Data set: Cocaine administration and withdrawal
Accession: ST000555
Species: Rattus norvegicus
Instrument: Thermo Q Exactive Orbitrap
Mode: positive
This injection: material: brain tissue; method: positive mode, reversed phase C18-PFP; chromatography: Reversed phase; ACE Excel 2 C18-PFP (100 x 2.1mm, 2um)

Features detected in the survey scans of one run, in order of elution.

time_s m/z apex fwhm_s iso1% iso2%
79 113.2 6.1e4 2 - -
79 917.0 5.7e4 2 - -
79 592.1 4.5e4 2 - -
80 533.8 1.0e5 2 18 11
80 592.6 9.1e4 2 34 -
80 425.7 6.2e4 2 - -
80 269.2 6.0e4 2 - -
80 607.6 5.7e4 2 33 19
80 548.7 3.7e4 2 34 25
80 205.1 5.6e4 4 - -
80 349.0 4.5e4 4 32 -
80 544.0 3.2e4 2 - -
81 326.2 1.4e5 2 22 -
81 364.0 6.7e4 7 - -
81 206.2 5.1e4 2 - -
81 268.1 4.1e4 2 - -
81 203.2 4.0e4 2 - -
81 401.3 3.7e4 2 - -
81 278.1 8.4e4 1 - -
81 400.0 7.8e4 1 - -
81 361.2 1.3e5 2 25 16
82 220.8 8.9e4 1 - -
82 255.4 7.1e4 2 - -
82 201.2 5.5e4 6 - -
82 510.1 4.9e4 2 29 21
82 232.1 3.9e4 2 - -
82 174.2 1.5e5 2 - -
82 136.1 1.3e5 2 - -
82 162.0 1.2e5 5 - -
82 383.1 8.7e4 2 28 -
82 180.1 6.8e4 6 - -
82 305.3 3.5e4 7 - -
82 530.3 3.4e4 2 - -
82 439.6 3.2e4 2 45 20
82 226.2 3.9e4 2 - -
82 369.6 3.6e4 1 - -
83 331.0 1.1e5 2 - -
83 218.1 5.5e4 2 - -
83 311.1 5.4e4 2 - -
83 485.8 5.2e4 2 - -
